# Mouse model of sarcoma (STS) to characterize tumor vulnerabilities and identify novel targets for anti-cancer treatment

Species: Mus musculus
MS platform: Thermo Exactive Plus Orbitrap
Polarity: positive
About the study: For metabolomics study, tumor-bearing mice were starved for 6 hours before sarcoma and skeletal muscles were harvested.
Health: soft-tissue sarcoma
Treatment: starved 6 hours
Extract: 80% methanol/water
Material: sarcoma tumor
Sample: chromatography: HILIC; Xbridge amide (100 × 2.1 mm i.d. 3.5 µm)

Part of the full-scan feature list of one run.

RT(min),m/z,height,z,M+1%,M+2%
9.31,554.943,1.1e6,1,13,8
9.31,612.985,9.7e5,1,14,11
9.31,546.957,8.5e5,1,13,12
9.31,636.946,7.1e5,-,-,-
9.35,268.999,1.1e8,1,7,1
9.35,104.992,6.9e7,1,2,-
9.35,186.996,4.8e7,1,5,1
9.35,351.002,2.3e7,1,9,2
9.35,433.005,1.9e7,1,11,3
9.35,292.960,1.7e7,1,6,2
9.35,515.008,1.1e7,1,13,3
9.35,374.963,8.0e6,1,8,2
9.35,456.966,6.2e6,1,9,2
9.35,597.012,4.6e6,1,16,4
9.35,538.970,4.6e6,1,12,4
9.35,620.972,2.9e6,1,14,4
9.35,679.014,2.2e6,1,20,5
9.35,702.975,1.5e6,1,19,-
9.35,144.985,1.4e6,-,-,-
9.35,496.959,1.1e6,1,48,11
9.35,761.017,9.9e5,1,18,-
9.35,644.934,9.2e5,1,18,-
9.35,784.979,8.9e5,1,21,-
9.35,726.937,6.5e5,1,17,-
9.35,526.989,6.1e5,-,-,-
9.35,392.990,5.5e5,1,11,-
9.35,578.962,5.5e5,-,-,-
9.35,472.998,5.3e5,1,14,64
9.37,226.988,1.4e7,1,4,12
9.37,250.949,3.6e6,1,4,-
9.37,332.953,2.6e6,1,6,-
9.37,254.983,1.9e6,1,6,-
9.37,398.924,1.7e6,1,7,-
9.37,480.928,1.3e6,-,-,-
9.37,562.931,1.3e6,1,12,-
9.37,414.956,1.1e6,1,8,7
9.37,142.948,6.0e5,-,-,-
9.41,128.954,4.2e7,1,1,1
9.43,164.930,1.7e6,-,-,-
9.45,262.982,7.5e5,1,8,-
9.46,142.948,8.0e5,-,-,-
9.48,104.992,3.0e7,-,-,-
9.48,140.068,6.2e5,1,6,-
9.48,168.946,6.1e5,-,-,-
9.50,95.060,2.7e6,-,-,-
9.55,130.098,6.1e5,-,-,-
9.57,112.087,2.0e7,-,-,-
9.63,83.060,8.2e5,-,-,-
9.66,95.061,9.5e6,1,0,-
9.66,113.090,1.1e6,1,3,-
9.68,140.002,7.8e5,-,-,-
9.82,98.975,1.8e6,-,-,-
10.24,301.153,8.3e5,1,10,-
10.44,203.151,4.1e6,1,8,-
10.46,179.129,8.8e6,2,18,-
10.46,357.250,7.8e6,1,18,2
10.51,246.182,1.0e7,1,12,1
10.51,98.975,2.0e6,-,-,-
10.56,161.129,3.5e6,1,7,1
10.56,156.077,8.1e5,1,7,1
10.56,133.097,7.1e5,1,6,-
10.58,191.139,1.6e6,1,9,-
10.58,399.145,7.7e5,1,16,4
10.58,116.071,6.5e5,-,-,-
10.58,185.069,5.9e5,1,7,8
10.60,147.113,2.3e7,1,7,-
10.60,130.086,1.6e7,1,7,-
10.60,84.081,6.3e6,1,6,-
10.60,169.095,1.7e6,1,6,2
10.60,129.102,6.4e5,1,5,-
10.60,124.025,5.3e5,-,-,-
10.62,189.160,2.7e7,1,10,-
10.62,118.086,4.1e6,-,-,-
10.64,132.077,3.5e6,1,4,-
10.66,175.144,7.2e5,1,10,-
10.71,98.975,1.6e6,-,-,-
10.71,176.117,7.9e5,1,23,-
10.71,158.093,6.0e5,1,8,-
10.71,130.098,5.7e5,1,6,-
10.71,131.090,5.6e5,-,-,-
10.73,175.119,5.4e7,1,6,-
10.73,197.101,6.4e5,1,7,-
10.82,128.071,8.0e5,-,-,-
10.93,88.076,6.4e5,-,-,-
11.08,123.055,7.5e5,-,-,-
12.15,98.976,1.4e6,-,-,-
12.23,124.025,5.3e5,-,-,-
